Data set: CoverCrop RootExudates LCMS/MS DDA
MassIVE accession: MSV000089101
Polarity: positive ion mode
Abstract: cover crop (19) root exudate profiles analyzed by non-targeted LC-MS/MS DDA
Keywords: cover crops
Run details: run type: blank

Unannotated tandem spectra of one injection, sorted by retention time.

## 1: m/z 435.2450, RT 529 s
mass/charge: 95.0517 123.0821 204.1151 223.0957 263.1650 317.2112 347.2935 373.3068 375.2483 377.2385 377.2634 378.2512 378.2707 389.3174 391.2874 395.2147 417.2943 418.3303
rel. int.: 220 242 199 210 926 263 838 281 551 394 987 221 270 210 412 202 1000 270

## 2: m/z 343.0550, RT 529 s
mass/charge: 88.0826 91.0592 106.0900 131.0855 145.1051 146.9672 157.1000 159.1207 171.0533 173.1381 175.1112 178.0883 185.0737 201.1431 239.0719 262.1002 283.2630 283.2781
rel. int.: 320 639 608 309 350 804 402 402 309 381 412 361 1000 309 536 505 967 672

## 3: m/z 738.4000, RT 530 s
mass/charge: 111.0879 155.1019 168.1085 234.1765 340.2431 350.2403 391.2084 411.1797 417.2758 450.2755 465.2777 569.9003 577.1802 611.4103 615.2059 673.8191 693.8256 738.4083
rel. int.: 11 10 15 21 13 13 13 12 10 11 13 10 13 22 10 10 11 1000

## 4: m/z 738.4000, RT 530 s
mass/charge: 133.0851 155.1046 209.0784 230.1015 295.1626 305.2443 326.1349 377.2330 404.7740 505.3120 563.3860 625.4435 665.4379 679.2874 692.3712 712.9547 720.4544 738.4084
rel. int.: 18 36 15 22 32 19 22 21 41 22 16 27 18 17 17 18 19 1000

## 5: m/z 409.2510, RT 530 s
mass/charge: 91.0540 123.1137 140.0854 163.0737 166.1032 179.1492 189.1764 225.1571 270.2016 312.1597 321.1285 335.2273 337.1754 345.2676 347.2905 363.2089 369.2154 375.1539
rel. int.: 681 695 565 710 811 710 551 565 753 811 652 1000 608 814 565 652 594 840

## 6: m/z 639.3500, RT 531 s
mass/charge: 105.0711 105.0793 121.0657 131.0843 133.0851 133.0903 144.0755 147.0824 166.0868 166.1014 177.1188 232.1338 297.1661 313.1711 367.2156 462.3652 565.3386 577.3361
rel. int.: 1000 320 968 404 925 387 666 897 672 360 476 292 292 344 296 284 332 368

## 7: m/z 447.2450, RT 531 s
mass/charge: 123.0785 177.0856 193.0831 203.1104 237.1093 251.1305 261.1490 277.1494 309.1651 349.1996 385.3017 387.2122 387.2456 389.2341 389.2510 389.2701 401.2889 430.2698
rel. int.: 257 222 433 201 219 525 1000 268 440 232 201 257 192 351 419 236 229 232

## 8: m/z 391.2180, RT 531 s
mass/charge: 123.0850 133.0661 134.1085 139.1150 186.1385 262.1506 277.1481 277.1867 303.2270 310.1503 329.2366 331.1912 332.2022 333.2022 351.2448 373.2436 374.2740 391.2164
rel. int.: 430 344 383 453 430 430 359 666 539 383 508 1000 539 898 367 539 564 523

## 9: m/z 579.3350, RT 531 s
mass/charge: 121.1049 145.0935 261.1872 305.1344 313.2106 334.2294 391.2152 403.2706 406.2094 519.2965 519.3112 522.2474 530.3436 535.2017 535.3411 561.2394 561.2567 579.3416
rel. int.: 38 52 65 41 41 53 38 43 51 40 81 52 42 39 67 40 46 1000

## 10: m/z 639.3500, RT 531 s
mass/charge: 89.0581 89.0657 105.0701 119.0476 121.0651 133.0884 139.0743 144.0755 177.1097 188.1078 226.1220 235.1342 265.1711 269.1620 278.1581 337.1887 407.2448 557.3223
rel. int.: 437 489 818 366 736 1000 316 926 535 459 402 517 443 557 316 402 328 535

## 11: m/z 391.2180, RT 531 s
mass/charge: 93.0720 109.0996 159.1189 189.1198 203.1082 235.1443 251.1372 261.1412 277.1550 333.2040 333.2435 334.2141 350.2384 351.1964 351.2477 373.2306 375.2736 391.2187
rel. int.: 227 527 264 236 524 245 226 240 269 1000 389 250 567 231 293 712 264 825

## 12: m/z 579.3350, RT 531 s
mass/charge: 147.0487 207.1108 253.1092 263.1255 293.1299 293.1786 303.1619 335.1816 335.1948 364.2370 365.2280 431.2800 435.2873 465.2505 519.2678 519.3287 520.3160 579.3420
rel. int.: 64 48 96 96 53 102 67 51 76 55 49 78 79 83 54 75 48 1000

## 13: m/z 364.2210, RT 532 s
mass/charge: 89.0609 114.0184 125.0987 137.0965 137.1024 149.1328 152.0997 178.0913 189.0535 195.1392 196.0980 197.0999 234.1907 235.1940 346.2449
rel. int.: 51 193 63 69 41 47 46 88 43 50 1000 114 149 55 59

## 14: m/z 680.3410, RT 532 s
mass/charge: 133.0895 160.0832 219.1285 535.2793 541.2957 599.3256 621.3748 621.3978 648.3622 650.3468 650.3658 650.8522 651.3516 651.3882 658.3301 658.3596 658.8402 663.3465
rel. int.: 192 131 156 156 136 128 144 127 200 167 286 273 358 289 713 260 1000 133

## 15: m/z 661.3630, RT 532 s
mass/charge: 89.0604 105.0719 121.0657 122.0629 133.0808 133.0871 144.0763 147.0810 166.0920 177.1179 188.1069 210.1163 226.1176 269.1535 313.2077 389.2004 439.2425 463.2848
rel. int.: 563 474 486 337 597 700 1000 286 285 603 521 700 274 495 726 400 610 263

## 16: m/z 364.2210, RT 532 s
mass/charge: 119.0917 125.0964 137.0958 152.1057 195.1380 196.0985 197.1061 220.9709 234.1920 241.0861 262.1809 306.2057 307.2185
rel. int.: 40 49 43 75 58 1000 47 52 64 54 68 49 42

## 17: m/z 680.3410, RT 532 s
mass/charge: 87.0444 105.0711 133.0877 146.0749 166.0942 237.1593 293.1710 293.1820 317.2059 379.2191 385.2543 415.3977 465.2780 621.3891 623.3284 637.5115 658.3428 658.8347
rel. int.: 493 316 349 288 322 528 476 374 343 295 322 308 315 339 521 384 1000 637

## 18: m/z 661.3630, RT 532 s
mass/charge: 89.0584 105.0679 121.0673 133.0896 144.0732 144.0830 147.0765 157.0849 166.0927 188.1000 221.1473 235.0980 256.1338 269.1588 381.2089 405.1793 515.2483 661.3693
rel. int.: 115 297 121 88 96 90 99 112 121 130 136 82 149 109 110 106 85 1000

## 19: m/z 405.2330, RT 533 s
mass/charge: 198.1443 317.2472 318.2546 323.1708 343.2515 343.2650 344.2695 347.2596 359.2493 361.2816 364.2034 365.2153 369.3017 387.2519 388.2547
rel. int.: 47 1000 112 42 58 260 75 118 88 57 41 43 41 847 178

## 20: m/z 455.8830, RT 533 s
mass/charge: 119.0961 125.1051 138.0590 139.0838 151.1092 227.1942 231.1371 253.0184 293.1782 299.0701 343.1989 360.1340 397.1794 397.2376 415.1323 415.2500 415.2688 417.2622
rel. int.: 462 974 667 1000 487 577 590 513 628 577 641 795 449 705 513 728 461 911

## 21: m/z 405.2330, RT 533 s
mass/charge: 107.0888 111.0813 123.0842 145.1141 177.0975 317.2466 318.2504 318.2653 324.0767 343.2607 344.2614 345.2780 347.2287 347.2566 359.2500 361.2690 387.2533 388.2516
rel. int.: 50 51 101 44 51 1000 151 66 48 426 94 51 64 71 47 54 863 127

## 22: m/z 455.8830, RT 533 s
mass/charge: 109.0992 125.0980 237.1181 237.1779 238.1296 239.1143 251.1613 279.1233 296.7251 324.2223 350.2157 357.1747 395.1935 399.1671 399.2144 415.2498 420.2151 439.3019
rel. int.: 935 661 565 791 629 629 1000 597 854 887 613 742 806 565 709 661 742 709

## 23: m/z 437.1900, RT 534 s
mass/charge: 109.0996 121.0594 138.0602 138.0684 138.0750 179.0706 179.1090 183.1283 243.2195 246.1650 257.0645 281.1687 335.2317 377.2728 379.2824 401.2824 419.2724 419.3212
rel. int.: 246 232 330 1000 232 475 172 190 165 250 162 169 298 307 190 260 264 250

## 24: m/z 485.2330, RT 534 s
mass/charge: 79.0595 83.0956 105.0730 123.0457 265.1064 293.1851 318.0790 319.2036 333.2078 362.2496 384.1552 399.2172 418.7236 422.2502 426.2193 426.2674 432.3144 447.2530
rel. int.: 614 682 511 1000 648 1000 614 671 852 671 534 819 591 602 580 534 557 602

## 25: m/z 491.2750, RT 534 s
mass/charge: 137.0644 181.0830 219.1010 258.1681 261.1468 277.1373 319.1947 320.2066 337.2139 373.2485 377.2375 429.3145 431.2733 431.2886 431.3090 433.2480 451.2579 473.3127
rel. int.: 437 345 330 607 369 437 351 311 286 281 614 354 580 349 382 733 593 1000

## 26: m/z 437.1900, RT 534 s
mass/charge: 133.1049 138.0643 151.0413 203.1772 219.1375 249.1583 265.1799 281.2559 296.0713 319.2352 345.0563 361.2321 361.2466 377.2708 379.2403 379.2779 397.2030 419.2954
rel. int.: 227 1000 204 222 198 200 275 404 431 267 253 293 320 395 351 255 391 445

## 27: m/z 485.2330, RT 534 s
mass/charge: 129.0587 149.1281 191.0672 219.1405 221.1247 253.1481 273.1410 318.1371 343.1124 363.1154 363.1333 386.2130 393.3093 404.1263 439.1924 467.2410 467.2922 468.3102
rel. int.: 444 457 1000 580 642 618 494 519 519 504 667 729 457 469 914 612 564 469

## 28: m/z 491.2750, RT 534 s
mass/charge: 123.0453 123.0859 221.0878 237.1182 249.1796 261.1621 278.1465 359.2207 377.2370 415.2694 427.3248 429.2936 431.2373 431.2823 432.2791 433.2557 461.2596 473.3022
rel. int.: 396 479 411 546 384 448 398 409 667 785 384 499 505 687 411 1000 654 847

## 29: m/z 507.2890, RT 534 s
mass/charge: 104.9939 105.0345 235.1236 238.1270 263.1594 292.1590 321.2095 353.2025 389.2693 391.2520 393.2668 419.2788 419.3057 447.2771 447.3094 489.3116 489.3300 507.2953
rel. int.: 86 127 92 399 94 80 96 83 107 82 185 131 103 244 95 85 143 1000

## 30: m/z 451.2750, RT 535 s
mass/charge: 123.0433 123.0790 135.1209 181.0793 200.0711 215.1536 263.1624 279.1976 308.6943 319.2217 337.2377 351.2640 363.2520 365.2093 392.1989 393.2672 433.1833 433.2999
rel. int.: 228 250 213 235 306 257 205 519 257 313 1000 362 375 481 257 316 193 190

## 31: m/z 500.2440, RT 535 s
mass/charge: 165.0891 195.1065 257.1176 314.1881 345.7159 381.2314 392.2563 401.2711 404.2302 419.0216 419.2785 420.1389 441.1873 456.2399 456.3212 457.2388 459.2086 459.2340
rel. int.: 461 412 549 520 549 863 353 510 1000 373 521 608 412 500 510 500 598 568

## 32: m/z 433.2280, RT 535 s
mass/charge: 161.1421 181.0845 203.1005 203.1090 221.1203 236.1375 275.1638 345.2730 345.2881 346.3197 372.2942 373.2307 373.2533 375.2125 393.2663 415.2552 415.2822 416.2813
rel. int.: 288 402 446 409 350 298 657 1000 466 359 274 624 822 491 345 369 704 359

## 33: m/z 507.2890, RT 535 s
mass/charge: 193.0913 235.1307 238.1280 261.1444 295.1588 335.1862 335.2192 393.2249 393.2693 419.3191 433.2565 433.2855 447.2771 447.3158 448.2791 449.2586 489.3076 507.2953
rel. int.: 60 105 211 73 66 126 60 69 100 66 71 76 74 69 97 97 94 1000

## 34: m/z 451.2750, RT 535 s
mass/charge: 197.0794 223.0950 225.1135 263.1566 264.1740 279.1957 307.1900 319.1889 319.2039 337.2334 351.2588 363.2433 377.2696 391.2847 391.2991 393.2666 433.2646 451.2717
rel. int.: 106 138 147 117 108 432 124 259 160 358 130 183 233 271 114 118 221 1000

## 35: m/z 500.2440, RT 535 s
mass/charge: 95.0916 127.1179 187.1626 240.0352 305.1729 341.1541 377.1721 384.1702 389.1979 420.0704 427.2704 449.2869 457.2493 464.2991 465.2722 483.4312 490.3415 491.7225
rel. int.: 558 558 474 558 474 895 484 484 579 432 547 495 663 558 505 568 432 1000

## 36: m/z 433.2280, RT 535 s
mass/charge: 93.0724 99.0522 123.0449 123.0512 137.0536 157.1097 203.1008 233.1153 233.1628 261.1474 265.1337 274.2448 275.1638 371.2910 373.2298 375.2300 376.1939 416.3205
rel. int.: 376 371 433 391 333 435 521 317 425 1000 322 328 464 494 865 426 425 349

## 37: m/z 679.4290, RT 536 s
mass/charge: 105.0702 137.1020 175.1161 189.0903 191.1071 351.1715 377.2160 393.2463 415.2726 437.2420 447.2726 467.2597 537.2515 558.8253 600.3824 619.3757 661.2952 675.9768
rel. int.: 587 522 478 457 576 478 554 457 1000 457 543 457 576 652 609 468 641 660

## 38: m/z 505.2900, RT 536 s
mass/charge: 100.1165 235.1810 253.1115 261.1364 277.1783 291.1557 293.1307 319.1640 323.1942 333.1712 351.1890 351.2199 417.3122 445.3107 446.2999 448.2966 460.1956 487.3130
rel. int.: 300 144 316 155 224 570 160 327 465 300 1000 169 326 201 155 147 152 286

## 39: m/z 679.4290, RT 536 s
mass/charge: 121.0010 197.0953 221.1114 251.1367 291.1651 295.1484 307.1306 319.2368 347.2809 351.1321 357.1533 371.2203 391.2524 393.1475 546.8044 589.3969 620.3657 661.3860
rel. int.: 530 795 434 374 1000 398 663 494 446 422 386 494 410 530 446 386 410 386

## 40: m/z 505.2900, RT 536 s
mass/charge: 207.1034 235.1307 261.1499 291.1543 291.1708 319.2226 323.1949 333.1754 349.2013 351.1827 351.2050 417.2896 443.3149 445.2538 447.2797 464.2366 487.3463 505.2953
rel. int.: 69 52 72 90 52 51 50 54 57 278 51 94 70 117 54 66 52 1000

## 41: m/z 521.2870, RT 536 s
mass/charge: 177.0901 234.0807 235.1337 251.1384 253.1472 277.1784 280.1559 291.1822 307.1631 391.2210 407.2353 422.3800 461.2800 461.3025 462.2953 477.2858 481.2278 504.2260
rel. int.: 320 355 494 1000 273 424 389 293 314 326 279 314 355 642 408 300 378 424

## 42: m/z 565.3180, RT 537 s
mass/charge: 123.0449 193.0823 261.1448 267.1198 277.1723 307.2265 310.1487 333.1987 335.1789 335.2233 436.2881 463.2932 477.2979 478.3096 505.3144 505.3469 507.3311 547.3949
rel. int.: 743 445 461 649 773 407 407 398 430 469 445 383 453 383 1000 445 336 391

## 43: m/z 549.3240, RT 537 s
mass/charge: 119.0832 181.0877 193.1142 223.1057 249.1517 319.2265 343.1567 377.2272 401.1661 401.3342 421.3494 436.2869 449.2812 449.2944 490.3195 509.2783 531.2171 549.3279
rel. int.: 50 36 47 37 66 37 48 43 37 47 76 53 42 39 49 39 136 1000

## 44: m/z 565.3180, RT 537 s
mass/charge: 169.0505 181.0889 211.1570 223.0993 223.1171 265.1090 266.2213 293.1781 307.2383 317.2178 365.2009 377.2393 393.2059 435.2676 505.3152 507.2990 524.2650 536.2520
rel. int.: 667 624 549 836 764 839 710 1000 624 817 586 681 581 667 828 624 613 559

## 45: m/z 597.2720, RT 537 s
mass/charge: 111.0449 123.0412 181.0964 210.0865 211.0846 309.1325 310.1388 311.1494
rel. int.: 47 90 63 1000 76 324 81 254

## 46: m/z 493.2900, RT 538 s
mass/charge: 151.0906 186.1042 219.1373 223.0921 233.1113 263.1698 277.1476 322.2581 327.1464 361.2339 377.2345 405.2997 412.1328 433.3089 435.2736 435.2897 435.3088 462.0229
rel. int.: 652 409 387 481 359 553 475 729 1000 414 511 359 343 470 618 529 428 359

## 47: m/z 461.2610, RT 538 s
mass/charge: 209.0773 213.1393 249.1089 261.1382 263.2104 304.1699 306.2266 359.2608 380.2454 399.3175 401.2352 403.2798 416.2568 417.2964 417.3700 421.2245 425.7781 461.2554
rel. int.: 241 213 303 199 383 487 199 189 198 322 355 517 213 392 251 203 203 1000

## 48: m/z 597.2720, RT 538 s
mass/charge: 110.0346 123.0396 209.0831 210.0866 211.0900 309.1202 309.1341 310.1371 311.1386 311.1562
rel. int.: 136 55 49 1000 55 49 263 43 96 135

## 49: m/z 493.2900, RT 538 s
mass/charge: 123.0501 255.9680 276.1766 293.2152 305.2144 321.2037 327.1441 327.1598 336.2274 361.2382 377.2351 384.7195 393.2525 431.3179 433.2966 435.3155 475.3058 475.3404
rel. int.: 338 208 282 208 433 208 1000 212 222 328 254 349 271 388 469 344 359 226

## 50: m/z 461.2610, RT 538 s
mass/charge: 91.0580 109.1080 134.0375 178.0789 235.1469 239.1882 253.2099 261.1450 307.1678 323.1943 373.2814 401.2273 401.2670 421.2451 421.3012 443.2082 443.2705 443.3340
rel. int.: 333 364 527 349 356 418 504 620 712 356 356 732 457 1000 465 605 403 405

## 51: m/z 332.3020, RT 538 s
mass/charge: 91.0543 240.2690 241.2734
rel. int.: 771 1000 123

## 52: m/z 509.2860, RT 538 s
mass/charge: 123.0888 127.0603 195.1007 203.1024 207.1019 253.1439 261.1785 263.1627 291.1943 309.1781 319.1886 337.1933 377.2239 391.2458 395.2888 449.2701 449.2887 452.2199
rel. int.: 328 304 335 313 299 623 299 345 335 362 276 353 1000 884 345 569 849 263

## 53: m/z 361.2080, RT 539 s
mass/charge: 93.0730 137.0944 137.1318 161.0962 163.0843 177.0847 188.1584 227.1274 260.1739 275.1830 280.0494 287.2607 296.1816 309.2370 317.2733 320.2074 320.2294 344.2376
rel. int.: 466 543 342 349 280 241 373 256 256 264 256 357 280 256 303 241 1000 334

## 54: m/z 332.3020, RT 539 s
mass/charge: 91.0544 240.2688 241.2733
rel. int.: 847 1000 136

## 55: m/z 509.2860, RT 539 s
mass/charge: 123.0422 179.1032 181.0825 253.1388 261.1465 263.1604 275.2045 309.1810 319.1888 319.2002 377.2340 391.2637 392.2410 392.2570 449.2854 449.3109 449.3303 491.3392
rel. int.: 211 258 175 328 273 282 231 169 331 294 877 220 183 181 1000 291 283 485

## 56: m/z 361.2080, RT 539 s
mass/charge: 83.0965 95.0859 109.1000 114.1066 123.0811 131.0161 159.1194 174.0995 175.0455 207.1233 237.0138 262.1608 279.1942 301.2423 303.1935 304.1921 320.2273 343.1550
rel. int.: 406 305 312 273 305 351 367 547 305 266 289 266 266 289 1000 320 828 328

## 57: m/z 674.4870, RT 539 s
mass/charge: 59.0481 97.1067 115.0784 117.0935 118.0957 118.1057 175.1326 233.1751 291.2209 357.1543 389.2230 423.2398 518.1978 523.7634 546.6462 657.4887 658.4899 674.4897
rel. int.: 94 104 69 1000 77 161 919 368 206 115 74 81 71 82 119 74 86 121

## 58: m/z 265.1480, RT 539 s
mass/charge: 107.0880 119.0812 119.0934 121.0275 149.0947 153.0555 163.1142 190.0670 207.0704 219.1772 222.0541 235.1360 236.1461 249.1487 250.1496 250.1594 250.1704 251.1647
rel. int.: 356 399 474 343 787 412 337 606 401 1000 456 587 406 587 581 685 575 381

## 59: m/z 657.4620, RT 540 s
mass/charge: 59.0508 99.0783 115.0804 117.0935 139.0767 159.1366 175.1231 175.1384 176.1476 265.1259 265.1562 445.2505 467.1753 529.2674 533.3044 598.3792 641.2919 641.4161
rel. int.: 125 114 345 1000 111 139 148 569 106 171 157 87 114 141 95 122 153 201

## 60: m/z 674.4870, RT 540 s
mass/charge: 59.0493 99.0869 115.0759 117.0918 175.1281 175.1395 230.1080 233.1681 233.1765 291.2221 367.2798 375.1598 408.2664 466.3473 629.3049 634.3402 656.3697 657.4733
rel. int.: 96 109 114 1000 274 373 57 109 164 211 143 58 57 55 57 64 59 125
